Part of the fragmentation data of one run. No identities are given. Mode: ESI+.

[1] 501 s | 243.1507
98.0584 [105]
103.0529 [240]
105.0684 [1000]
106.0377 [66]
107.0481 [251]
117.0682 [138]
120.0799 [198]
128.0621 [113]
129.0686 [119]
134.0352 [103]
135.0420 [274]
137.0587 [123]
141.0695 [79]
145.0630 [70]
150.0647 [70]
152.0616 [183]
153.0696 [85]
153.8933 [81]
154.0741 [132]
155.0846 [119]
165.0690 [397]
166.0793 [119]
167.0847 [179]
172.1122 [81]
177.0703 [113]
183.0789 [218]
194.0733 [121]
195.0790 [150]
197.0605 [148]
211.0760 [421]
212.0840 [468]
213.0885 [269]
225.0916 [71]
239.0967 [65]
240.1029 [174]
241.1242 [91]

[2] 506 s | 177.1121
95.0096 [53]
100.9998 [71]
105.0694 [57]
106.0321 [57]
107.0591 [85]
107.0838 [50]
115.0534 [1000]
116.0049 [53]
116.0591 [169]
117.0685 [313]
118.0730 [55]
127.0562 [233]
128.0608 [490]
129.0695 [343]
130.0284 [60]
136.0749 [57]
141.0705 [124]
142.0887 [53]
144.0550 [53]
150.0440 [64]
150.9489 [53]
150.9857 [53]
151.0515 [124]
152.0611 [300]
153.0705 [327]
154.0775 [167]
155.0592 [158]
155.0860 [313]
156.0896 [156]
158.1047 [62]
163.1102 [85]
164.0629 [85]
165.0717 [233]
166.0822 [57]
168.0550 [57]
173.0945 [85]

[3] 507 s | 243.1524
98.0575 [80]
103.0526 [184]
105.0445 [83]
105.0688 [1000]
106.0742 [101]
107.0491 [187]
115.0536 [135]
117.0679 [479]
120.0812 [419]
128.0579 [83]
129.0696 [197]
131.0853 [111]
133.0649 [66]
135.0428 [198]
135.0795 [147]
141.0681 [140]
145.1004 [63]
149.0586 [141]
151.0752 [140]
152.0619 [83]
153.0696 [135]
154.0742 [156]
155.0844 [80]
165.0686 [124]
167.0847 [211]
168.0875 [110]
168.9155 [108]
171.1149 [68]
181.1013 [414]
182.1053 [98]
183.0838 [96]
195.1158 [83]
211.0964 [74]
223.1477 [144]
240.1053 [150]
241.1264 [103]

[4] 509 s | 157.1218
95.0472 [123]
97.9693 [60]
102.0448 [87]
105.0446 [62]
109.0747 [39]
110.0682 [37]
114.0457 [35]
115.0525 [497]
116.0566 [164]
117.0673 [83]
118.0665 [39]
123.0793 [35]
124.0502 [39]
125.0048 [35]
126.0475 [42]
127.0544 [464]
127.0768 [73]
128.0605 [1000]
128.0946 [35]
129.0695 [372]
130.0693 [42]
139.0535 [69]
140.0571 [75]
141.0704 [81]
142.0729 [35]
143.0484 [42]
143.9711 [64]
144.0795 [102]
151.0541 [102]
152.0618 [430]
152.1009 [35]
153.0686 [755]
153.0894 [62]
154.0771 [303]
155.0592 [235]
155.0848 [609]

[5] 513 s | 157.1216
97.9680 [85]
97.9911 [132]
98.9086 [85]
102.0449 [122]
103.0497 [196]
104.9085 [111]
106.0652 [180]
107.0142 [132]
107.9893 [106]
109.0621 [159]
110.0709 [201]
111.0528 [116]
115.0539 [1000]
115.9651 [69]
116.0600 [423]
116.9718 [127]
117.0543 [79]
123.0917 [138]
124.0609 [74]
124.9668 [132]
127.0538 [376]
127.8970 [85]
128.0625 [529]
128.9467 [122]
129.0690 [354]
130.9628 [132]
134.9787 [101]
141.0689 [95]
143.0733 [79]
144.0686 [111]
144.0938 [138]
145.0684 [127]
153.0705 [153]
154.0776 [143]
155.0590 [402]
155.0841 [206]

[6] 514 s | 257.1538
95.0834 [57]
97.0624 [67]
101.9495 [59]
103.0522 [59]
111.0425 [446]
115.0536 [393]
116.0570 [79]
117.0695 [1000]
118.0716 [77]
123.0781 [45]
127.0532 [89]
127.0731 [69]
128.0605 [290]
129.0691 [283]
131.0849 [85]
134.9548 [51]
141.0677 [87]
143.0848 [57]
152.0619 [107]
153.0701 [94]
153.0891 [67]
154.0646 [52]
155.0584 [61]
155.0854 [82]
157.0658 [335]
169.0993 [76]
171.0809 [92]
182.0733 [62]
183.0658 [48]
183.0910 [113]
197.0887 [54]
226.0876 [193]
227.0872 [57]
254.0814 [719]
255.0837 [132]
257.1544 [501]

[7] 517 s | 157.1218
95.0449 [114]
97.9650 [165]
98.9746 [184]
100.9419 [82]
100.9580 [127]
101.9314 [101]
103.0508 [139]
110.8903 [51]
115.0572 [304]
116.0495 [190]
116.9755 [342]
117.9324 [114]
119.0843 [114]
126.0433 [70]
126.9588 [165]
127.0530 [101]
127.9322 [70]
128.0612 [1000]
128.9615 [108]
129.0632 [95]
131.0479 [152]
132.0727 [108]
135.9429 [101]
141.9583 [51]
142.9900 [101]
143.0704 [532]
143.1088 [57]
144.0836 [165]
145.0649 [127]
152.0635 [285]
153.0813 [139]
154.0745 [209]
154.8857 [57]
155.0603 [177]
155.0881 [95]

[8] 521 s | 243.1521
95.0853 [43]
98.0590 [172]
103.0537 [187]
105.0689 [1000]
106.0724 [157]
107.0521 [53]
107.9783 [55]
110.1055 [75]
117.0117 [58]
117.0657 [111]
119.0853 [48]
120.0800 [354]
121.0828 [60]
122.0944 [73]
131.0002 [70]
131.0516 [49]
133.0321 [65]
134.9550 [51]
141.0680 [75]
142.0783 [73]
148.9632 [60]
152.0611 [56]
153.0966 [49]
154.0741 [239]
166.0743 [61]
182.1549 [92]
197.1323 [55]
211.0740 [89]
212.0790 [61]
213.0869 [82]
217.1334 [49]
221.0894 [53]
226.0868 [94]
227.0921 [56]
239.0944 [56]
240.1022 [61]

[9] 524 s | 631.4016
99.0793 [73]
102.0663 [467]
111.0716 [42]
113.0593 [35]
115.0741 [37]
117.0903 [97]
122.0634 [25]
124.0800 [329]
125.0822 [25]
131.0694 [57]
133.0852 [662]
134.0897 [36]
144.0763 [156]
146.0928 [216]
155.0984 [97]
157.1218 [46]
159.1021 [31]
166.0908 [120]
168.1071 [56]
175.0967 [26]
177.1117 [214]
178.1151 [23]
188.1036 [108]
190.1204 [39]
193.1124 [26]
199.1250 [48]
210.1153 [38]
221.1385 [56]
232.1292 [39]
254.1442 [22]
327.1963 [1000]
328.1987 [170]
329.1958 [62]
569.3137 [28]
626.9548 [24]
627.1602 [24]

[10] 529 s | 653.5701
102.0659 [234]
117.0894 [276]
124.0795 [402]
133.0856 [976]
143.0663 [115]
144.0757 [333]
146.0936 [394]
157.1228 [116]
166.0900 [133]
177.1120 [350]
182.0603 [113]
188.0998 [139]
206.0657 [101]
210.1169 [139]
213.0911 [734]
214.0955 [221]
221.1384 [189]
232.1309 [188]
254.1466 [119]
255.1378 [1000]
256.1417 [130]
292.1219 [469]
293.0853 [179]
301.1304 [122]
302.1297 [101]
311.0975 [102]
329.1049 [115]
401.1776 [240]
401.6747 [212]
410.1826 [899]
410.6845 [561]
411.1842 [241]
650.9863 [116]
651.1912 [141]
651.3705 [165]
651.5430 [198]

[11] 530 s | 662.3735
99.0797 [200]
102.0664 [908]
115.0769 [145]
124.0793 [605]
131.0678 [166]
133.0848 [1000]
134.0909 [187]
137.0615 [115]
144.0755 [469]
146.0928 [338]
147.0374 [101]
149.0872 [103]
166.0893 [303]
168.1068 [223]
175.0886 [162]
177.1120 [643]
182.0599 [135]
188.1037 [189]
210.1150 [118]
213.0906 [403]
219.1250 [99]
251.0853 [109]
253.1521 [132]
255.1378 [345]
256.1402 [126]
258.1636 [107]
276.1479 [99]
327.6899 [126]
410.1834 [111]
594.7110 [109]
643.7031 [103]
658.5445 [279]
658.6976 [149]
659.0552 [164]
659.7795 [139]
660.3928 [135]

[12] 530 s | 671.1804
99.0784 [172]
102.0661 [870]
117.0916 [107]
124.0801 [532]
133.0849 [1000]
134.0881 [225]
138.0299 [99]
143.0696 [97]
144.0768 [290]
146.0934 [330]
155.0971 [296]
157.1235 [206]
166.0901 [321]
168.1081 [162]
177.1133 [290]
188.1029 [231]
190.1201 [94]
191.7676 [109]
195.0850 [107]
195.1246 [94]
213.0901 [420]
221.1380 [349]
221.7911 [143]
235.7924 [99]
255.1393 [269]
258.1691 [109]
263.1511 [97]
401.1779 [95]
596.3447 [99]
649.2110 [92]
651.7267 [94]
660.1688 [95]
667.5370 [94]
668.0928 [115]
668.5704 [168]
671.1808 [151]

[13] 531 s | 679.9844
102.0665 [453]
117.0899 [277]
122.0792 [63]
124.0804 [337]
131.0696 [95]
133.0858 [1000]
135.0432 [56]
139.0508 [71]
144.0774 [147]
146.0936 [306]
155.1002 [88]
157.0848 [57]
157.1228 [70]
160.0480 [132]
166.0910 [272]
168.0614 [65]
175.1335 [81]
177.1137 [159]
178.1159 [90]
188.1031 [129]
190.1231 [81]
213.0918 [95]
221.1384 [156]
238.8079 [82]
254.1443 [90]
255.1389 [281]
256.1414 [66]
277.0964 [114]
291.1626 [71]
292.1230 [57]
397.2231 [65]
605.3291 [65]
675.1675 [60]
676.9937 [66]
677.3892 [75]
678.3919 [71]

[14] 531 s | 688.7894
99.0793 [302]
102.0667 [417]
115.0741 [80]
117.0895 [373]
124.0803 [459]
131.0696 [190]
133.0851 [1000]
134.0885 [72]
144.0760 [259]
146.0923 [344]
157.1210 [153]
159.1489 [82]
166.0898 [260]
168.1079 [193]
175.0546 [102]
175.0838 [94]
177.1126 [491]
188.1018 [97]
192.1212 [145]
210.1175 [114]
213.0926 [179]
221.1383 [156]
229.1470 [94]
254.1446 [119]
255.1388 [410]
256.8697 [77]
276.1567 [99]
280.1781 [123]
292.8475 [76]
373.0894 [89]
381.1965 [116]
578.1570 [76]
665.7218 [92]
671.0537 [85]
673.3843 [100]
685.9867 [122]

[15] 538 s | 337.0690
95.0839 [75]
96.0791 [56]
97.0374 [36]
99.0541 [490]
101.9504 [33]
105.0688 [33]
110.0961 [35]
111.0542 [1000]
112.0586 [74]
113.0945 [134]
117.0682 [35]
119.0680 [31]
122.0952 [28]
124.0609 [41]
125.0702 [92]
129.0697 [44]
133.1007 [48]
136.0780 [34]
139.0849 [30]
148.0719 [46]
150.1271 [36]
160.0751 [28]
162.0893 [31]
162.1429 [32]
180.1040 [37]
185.1650 [45]
209.1624 [52]
213.0907 [34]
221.1060 [52]
222.1299 [34]
264.1397 [50]
278.2485 [212]
296.1654 [31]
301.1411 [31]
321.2542 [878]
322.2572 [121]

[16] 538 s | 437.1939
95.0825 [30]
101.0702 [79]
102.0530 [23]
111.0552 [23]
117.0681 [38]
117.0928 [23]
118.0466 [23]
127.1066 [27]
151.0238 [23]
155.0266 [40]
157.1228 [23]
158.0936 [33]
169.0486 [31]
182.1537 [90]
226.1400 [32]
227.1753 [68]
228.1584 [551]
228.9772 [26]
229.1641 [108]
231.0710 [32]
242.1680 [43]
259.0950 [25]
266.2476 [32]
284.1907 [35]
285.0685 [25]
289.2179 [23]
303.1211 [200]
304.1215 [28]
317.0941 [23]
325.0934 [34]
329.1973 [27]
341.1393 [23]
384.0997 [27]
388.2415 [26]
435.3049 [29]
437.1936 [1000]

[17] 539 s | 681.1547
99.0792 [126]
101.0935 [30]
102.0664 [553]
103.0702 [33]
111.0725 [33]
113.0587 [63]
115.0744 [98]
117.0900 [310]
118.0925 [30]
122.0625 [32]
124.0799 [493]
131.0699 [88]
133.0851 [1000]
134.0885 [71]
144.0762 [225]
146.0933 [267]
155.0979 [174]
157.1229 [55]
166.0899 [190]
168.1073 [96]
175.0959 [48]
175.1327 [30]
177.1121 [379]
188.1034 [148]
190.1205 [69]
199.1255 [32]
210.1149 [62]
221.1379 [99]
232.1271 [40]
243.1543 [31]
254.1427 [31]
265.1635 [59]
353.2266 [29]
367.0790 [127]
368.0824 [33]
677.3939 [33]

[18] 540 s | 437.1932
98.9811 [9]
101.0683 [11]
102.0532 [6]
109.1003 [12]
119.1004 [7]
125.0016 [6]
127.1113 [8]
128.1123 [6]
132.1103 [7]
133.0981 [6]
135.0813 [11]
135.1189 [7]
144.0763 [7]
147.1131 [9]
152.1426 [13]
153.1492 [7]
167.0737 [6]
175.0559 [6]
179.9632 [9]
182.1551 [24]
185.1675 [16]
227.1662 [10]
228.1594 [146]
228.1862 [16]
229.1574 [10]
233.0826 [7]
239.0514 [6]
246.0078 [7]
303.1193 [66]
303.1922 [7]
304.1227 [15]
315.1578 [12]
371.0423 [6]
375.0622 [8]
404.7957 [7]
437.1935 [1000]

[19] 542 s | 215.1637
98.0584 [494]
103.0527 [1000]
107.0482 [871]
108.0516 [182]
114.0901 [359]
114.9719 [182]
115.0526 [288]
116.9689 [177]
117.0692 [282]
123.0320 [159]
125.0098 [259]
126.0099 [188]
128.0735 [177]
130.0437 [159]
134.9558 [188]
134.9757 [165]
135.0427 [341]
138.1268 [371]
139.0559 [159]
139.1282 [159]
143.0112 [200]
151.0152 [165]
151.0662 [253]
152.0598 [306]
154.0747 [329]
155.9915 [182]
157.0014 [188]
161.0236 [171]
165.0321 [159]
165.0703 [323]
167.0836 [306]
168.0563 [265]
176.0536 [177]
191.0880 [341]
194.1191 [218]
212.1510 [288]

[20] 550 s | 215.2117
95.0814 [167]
98.0585 [636]
100.0599 [179]
101.0563 [167]
105.0000 [154]
105.0305 [167]
107.0837 [191]
110.0200 [179]
114.0907 [161]
117.0689 [198]
121.9139 [228]
124.0452 [154]
128.0243 [167]
136.0749 [148]
137.0449 [235]
138.1273 [259]
138.9954 [185]
146.0579 [161]
147.0162 [457]
154.0072 [179]
157.0123 [161]
158.0530 [167]
158.1907 [778]
159.1941 [327]
165.0711 [235]
167.0812 [179]
170.0385 [191]
177.0623 [179]
181.0563 [247]
191.0869 [284]
192.0940 [185]
196.1991 [191]
211.1427 [420]
212.1444 [309]
213.0637 [185]
215.2109 [1000]

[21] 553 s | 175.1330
95.0593 [114]
97.9896 [132]
101.0014 [222]
101.0352 [138]
102.0127 [114]
105.0417 [126]
111.9830 [114]
115.0528 [287]
117.0696 [1000]
117.0994 [102]
118.0491 [132]
118.0708 [78]
118.9234 [72]
118.9949 [84]
119.0460 [78]
119.9303 [96]
122.0713 [144]
124.0337 [144]
128.0589 [359]
129.0692 [341]
130.0673 [270]
132.0450 [108]
135.0905 [210]
136.0011 [156]
136.0239 [72]
142.0649 [84]
142.9563 [114]
143.0720 [114]
145.0723 [150]
148.1124 [84]
157.0618 [168]
157.0766 [90]
163.1213 [102]
165.0727 [90]
172.0843 [84]
173.0130 [132]

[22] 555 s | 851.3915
102.0665 [40]
117.0894 [24]
124.0799 [38]
133.0856 [114]
144.0759 [37]
146.0939 [36]
177.1118 [50]
437.1931 [1000]
438.1979 [184]
439.1985 [29]

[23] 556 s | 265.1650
103.0530 [164]
104.0604 [24]
105.0327 [25]
105.0683 [32]
107.0480 [701]
108.0514 [35]
109.0271 [43]
115.0542 [21]
117.0325 [28]
117.0688 [21]
121.0275 [61]
123.0434 [72]
128.0623 [30]
129.0692 [55]
135.0434 [744]
136.0478 [48]
141.0692 [30]
152.0613 [214]
165.0699 [198]
166.0779 [69]
167.0857 [189]
176.0622 [47]
177.0701 [153]
185.0956 [25]
194.0728 [39]
195.0810 [126]
197.0580 [20]
199.0759 [33]
212.0842 [20]
213.0911 [1000]
214.0941 [85]
239.1076 [38]

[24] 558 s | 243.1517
95.0847 [72]
98.0589 [302]
101.0236 [78]
105.0685 [1000]
105.0902 [128]
106.0718 [345]
109.0993 [162]
115.0536 [70]
116.9811 [78]
118.0580 [84]
119.0826 [75]
120.0798 [368]
121.0979 [122]
122.0917 [99]
123.1148 [75]
129.0697 [72]
131.0934 [101]
134.9780 [84]
141.0527 [81]
142.0800 [107]
150.9844 [125]
152.9509 [125]
154.0719 [200]
155.0664 [113]
156.9820 [90]
163.0670 [75]
163.0905 [119]
166.0673 [78]
166.1325 [75]
167.1048 [75]
170.9933 [101]
171.0564 [101]
211.0790 [90]
217.1356 [119]
239.0802 [72]
240.1039 [356]

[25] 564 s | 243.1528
95.0491 [100]
95.0838 [61]
96.0861 [37]
98.0585 [78]
103.0531 [210]
104.0534 [41]
105.0427 [46]
105.0684 [1000]
106.0706 [117]
109.1002 [50]
115.0065 [37]
117.9588 [34]
120.0021 [34]
120.0799 [168]
121.0816 [59]
122.0946 [106]
123.0028 [49]
135.0793 [70]
136.0830 [41]
152.0667 [47]
153.0167 [43]
153.8936 [86]
154.0748 [85]
157.0838 [43]
171.9066 [57]
181.0737 [38]
181.0983 [36]
191.1259 [42]
198.0831 [39]
198.9364 [57]
210.0172 [44]
226.0759 [66]
226.2175 [36]
227.0733 [43]
240.1021 [138]
241.1006 [38]

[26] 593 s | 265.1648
95.0859 [61]
98.9835 [47]
102.0565 [71]
105.0689 [141]
112.9897 [66]
114.1028 [47]
115.0568 [59]
116.0543 [47]
118.9198 [364]
123.0897 [49]
136.9305 [1000]
138.9722 [49]
147.0425 [74]
154.9411 [396]
161.9609 [89]
163.0302 [64]
169.0690 [52]
173.9166 [47]
174.0940 [47]
174.9469 [67]
178.0800 [57]
179.0840 [91]
179.9711 [49]
182.0789 [64]
183.0916 [99]
192.0924 [54]
192.9590 [165]
196.9756 [54]
207.0791 [89]
210.9667 [123]
223.1012 [51]
224.0830 [141]
225.0910 [98]
242.9863 [77]
261.1372 [57]
263.1477 [51]

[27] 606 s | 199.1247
95.0826 [154]
98.0594 [917]
100.0741 [398]
103.0541 [79]
105.0717 [180]
110.0957 [128]
112.9452 [109]
114.9592 [124]
115.0530 [226]
115.0898 [79]
116.0604 [113]
116.9077 [94]
116.9730 [79]
117.0654 [94]
124.0419 [165]
124.1113 [834]
124.9362 [132]
125.0135 [86]
125.1155 [117]
129.0673 [120]
134.9772 [83]
136.1157 [94]
140.0704 [102]
141.1348 [90]
142.1429 [117]
151.9226 [79]
154.0735 [1000]
155.1254 [83]
162.0908 [117]
165.0701 [117]
168.9517 [86]
169.0647 [86]
169.1329 [286]
179.1190 [83]
197.1035 [154]
197.1280 [342]

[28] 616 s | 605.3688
99.0792 [127]
102.0665 [581]
108.0846 [36]
111.0717 [47]
115.0742 [78]
117.0902 [224]
124.0798 [586]
131.0695 [65]
133.0853 [1000]
134.0888 [58]
144.0764 [129]
146.0931 [329]
155.0984 [214]
157.1218 [66]
166.0905 [114]
168.1068 [153]
175.0953 [46]
175.1339 [58]
177.1120 [462]
188.1030 [81]
190.1206 [78]
193.1120 [40]
199.1245 [116]
210.1163 [66]
212.1324 [32]
219.1224 [31]
221.1382 [148]
232.1308 [60]
243.1508 [51]
261.1589 [34]
265.1656 [52]
374.2438 [58]
473.3120 [39]
586.3947 [135]
587.4005 [43]
605.3688 [81]

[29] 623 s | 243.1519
95.0594 [41]
98.0590 [283]
103.0531 [209]
104.9583 [55]
105.0351 [47]
105.0688 [1000]
106.0714 [163]
118.0709 [54]
119.9544 [50]
120.0800 [277]
120.9145 [38]
121.0948 [68]
126.0565 [43]
126.0802 [43]
130.9611 [41]
136.9732 [41]
139.1050 [39]
141.0167 [48]
148.0433 [86]
148.0726 [36]
151.0156 [57]
153.0703 [55]
153.8910 [36]
153.9417 [50]
154.0742 [115]
156.0942 [45]
158.9541 [39]
165.0728 [97]
167.9244 [38]
168.9188 [38]
172.1126 [73]
179.0402 [73]
198.0648 [55]
208.1250 [43]
209.0176 [52]
240.1961 [41]

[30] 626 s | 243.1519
95.0472 [70]
97.0996 [91]
98.0603 [355]
103.0529 [184]
105.0186 [67]
105.0426 [86]
105.0693 [1000]
106.0712 [153]
116.9717 [83]
117.0699 [54]
118.9185 [114]
120.0794 [430]
121.0852 [137]
124.0041 [88]
126.0770 [54]
133.1028 [93]
137.0696 [73]
138.9153 [104]
141.0019 [80]
145.9726 [54]
149.9668 [80]
154.0724 [308]
154.9442 [67]
160.0302 [57]
162.9750 [70]
163.9702 [65]
165.0698 [236]
165.0970 [67]
173.0758 [93]
181.0634 [67]
181.9984 [65]
186.0705 [60]
188.1031 [62]
209.1188 [78]
211.0847 [57]
218.1315 [96]

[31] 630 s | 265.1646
98.9825 [403]
105.0694 [225]
121.0273 [307]
136.9313 [359]
149.0226 [229]
149.0597 [723]
152.0626 [485]
153.0671 [333]
153.0889 [203]
165.0688 [286]
166.0751 [182]
167.0860 [177]
170.0723 [385]
170.9152 [225]
172.9553 [212]
180.0566 [225]
181.0659 [532]
182.0719 [216]
183.0869 [221]
185.0963 [212]
195.0815 [372]
197.0585 [455]
197.0943 [190]
198.0691 [273]
210.0658 [177]
211.0730 [658]
212.0768 [182]
213.0919 [385]
224.0831 [225]
225.0561 [225]
226.0619 [559]
239.0715 [506]
251.0726 [442]
252.0766 [307]
253.0499 [398]
254.0580 [1000]

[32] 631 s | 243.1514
95.0843 [121]
97.0629 [65]
98.0586 [326]
98.9821 [78]
103.0534 [452]
105.0685 [1000]
106.0715 [320]
109.1000 [85]
119.0006 [65]
120.0801 [339]
121.0832 [65]
122.0977 [65]
123.9740 [59]
125.0916 [75]
131.0672 [62]
134.9800 [70]
145.0985 [80]
153.0710 [65]
153.8946 [116]
154.0753 [196]
154.9414 [67]
157.0830 [59]
159.0892 [62]
162.9717 [67]
166.0737 [111]
167.0144 [59]
172.1109 [80]
179.0807 [62]
181.0648 [101]
181.9963 [59]
184.2048 [67]
186.2216 [972]
210.0615 [70]
212.0849 [116]
228.0939 [65]
240.1034 [98]

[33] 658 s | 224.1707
95.0580 [395]
95.0837 [646]
96.0857 [238]
96.9371 [238]
97.9349 [143]
109.9779 [143]
112.9632 [143]
115.0536 [585]
115.9593 [136]
117.0707 [197]
118.0727 [177]
123.0798 [143]
127.0541 [381]
128.0608 [531]
129.0445 [163]
129.0699 [694]
130.0741 [252]
130.9980 [150]
131.0848 [279]
132.9939 [156]
134.9785 [211]
139.0501 [197]
141.0685 [673]
143.0844 [1000]
152.9890 [177]
153.0699 [252]
153.1037 [150]
154.1589 [150]
155.0594 [435]
157.0997 [490]
158.9921 [163]
169.0969 [143]
176.9661 [211]
179.9682 [150]
182.1105 [143]
191.0031 [177]

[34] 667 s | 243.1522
97.0615 [64]
98.0587 [102]
103.0533 [263]
105.0429 [69]
105.0687 [1000]
106.0812 [69]
107.9498 [50]
115.0536 [58]
116.0553 [55]
116.9754 [75]
118.9799 [64]
119.0670 [75]
119.9501 [100]
120.0801 [432]
120.0962 [55]
121.0771 [75]
121.0988 [55]
122.0981 [69]
130.0657 [64]
131.0916 [55]
135.0465 [83]
139.0121 [58]
142.0179 [53]
142.1076 [53]
146.9082 [61]
153.0631 [53]
154.0747 [269]
155.8902 [75]
158.0974 [83]
172.1109 [75]
183.1315 [55]
189.1404 [97]
201.1835 [53]
217.1365 [89]
227.0914 [66]
240.1034 [69]

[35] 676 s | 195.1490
98.0582 [1000]
99.0649 [250]
100.0743 [400]
103.0644 [161]
105.0413 [133]
107.0461 [233]
109.0869 [122]
110.0637 [83]
110.9577 [122]
118.9693 [156]
121.0780 [94]
124.1107 [483]
124.9663 [150]
125.0680 [122]
125.1123 [111]
126.0907 [117]
130.0640 [94]
135.0894 [139]
138.0723 [89]
140.0569 [106]
141.1408 [106]
150.0929 [94]
151.1208 [117]
154.0744 [672]
154.0965 [172]
155.0755 [133]
164.1019 [144]
165.0666 [167]
166.9857 [222]
167.0838 [217]
169.1345 [150]
170.9610 [122]
180.1035 [100]
183.0936 [106]
191.0913 [89]
193.0895 [133]

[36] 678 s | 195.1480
95.0821 [187]
96.0448 [126]
98.0582 [1000]
100.0744 [301]
103.0571 [114]
105.0682 [114]
105.8693 [96]
105.9527 [229]
106.9957 [151]
107.0491 [253]
107.0837 [151]
112.0215 [157]
114.0897 [157]
118.9642 [126]
120.9715 [120]
122.0805 [133]
122.9483 [96]
123.0699 [157]
124.1118 [626]
125.0042 [199]
132.0481 [96]
133.1086 [271]
133.9683 [96]
135.0429 [422]
140.0895 [108]
141.1383 [380]
149.1249 [114]
154.0730 [753]
155.0829 [169]
165.0710 [108]
169.0780 [199]
169.1366 [410]
174.8989 [120]
178.0273 [145]
180.0430 [102]
191.0837 [114]

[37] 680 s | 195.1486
98.0597 [1000]
98.9731 [206]
100.0629 [98]
100.0758 [211]
101.0193 [119]
106.0657 [88]
107.0479 [113]
108.9574 [103]
111.0718 [67]
112.0267 [113]
113.9630 [103]
115.0263 [129]
116.9750 [113]
118.9650 [103]
124.1118 [258]
125.0020 [77]
125.1157 [77]
126.0451 [113]
127.0882 [103]
127.1033 [67]
128.0616 [77]
128.9507 [139]
134.0441 [144]
135.0432 [82]
141.1403 [304]
149.1086 [72]
151.1048 [93]
153.0628 [186]
154.0719 [464]
154.1240 [113]
165.1097 [144]
167.0926 [134]
169.0976 [119]
169.1334 [320]
187.0610 [82]
190.0770 [113]

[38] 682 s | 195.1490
96.0430 [135]
96.9372 [181]
98.0580 [1000]
100.0740 [187]
101.0784 [161]
104.9961 [77]
106.9894 [148]
107.0478 [348]
108.0512 [174]
109.0751 [123]
110.0571 [129]
121.0744 [90]
124.1097 [471]
124.9652 [142]
126.1231 [142]
127.0835 [77]
128.0622 [103]
133.9495 [103]
135.0449 [258]
138.0703 [135]
138.9649 [103]
140.9956 [103]
141.1384 [129]
142.1405 [161]
144.0402 [200]
154.0733 [568]
162.9748 [90]
164.1046 [168]
165.0954 [77]
169.1360 [258]
176.0683 [90]
178.0744 [161]
181.1193 [161]
183.0943 [90]
193.0676 [316]
193.0876 [123]

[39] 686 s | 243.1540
98.0456 [96]
98.0593 [322]
100.0744 [65]
102.0898 [74]
103.0506 [156]
104.0661 [83]
105.0684 [1000]
106.0720 [104]
107.0574 [113]
109.1010 [87]
115.0513 [83]
116.0611 [109]
117.0686 [87]
119.0599 [70]
119.9789 [104]
120.0798 [452]
121.0831 [161]
122.0977 [70]
126.0167 [78]
127.0505 [135]
128.0634 [83]
131.0593 [91]
131.0841 [100]
133.1003 [70]
136.0800 [139]
153.0681 [74]
154.0747 [374]
163.9843 [126]
165.0688 [78]
170.9903 [78]
173.0391 [70]
184.0331 [161]
201.1399 [74]
210.0675 [96]
223.8807 [70]
233.0145 [78]

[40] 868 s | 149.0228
97.9990 [60]
100.9564 [104]
105.9498 [98]
107.0691 [229]
111.0443 [120]
116.9722 [224]
120.0502 [60]
120.0790 [219]
121.0389 [1000]
121.0865 [257]
121.8487 [44]
121.9411 [82]
122.0921 [104]
131.0424 [60]
131.9598 [87]
132.0678 [104]
133.9601 [202]
135.1042 [716]
138.0221 [76]
149.0243 [497]

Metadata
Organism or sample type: Photorhabdus or Xenorhabdus
Instrument: impact
Preparation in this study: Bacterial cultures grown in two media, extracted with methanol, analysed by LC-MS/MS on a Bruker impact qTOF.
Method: Bruker impact qTOF LC-MS/MS
Extract: methanol
Material: bacterial culture extract
Dataset: PhotoXeno Thai screen
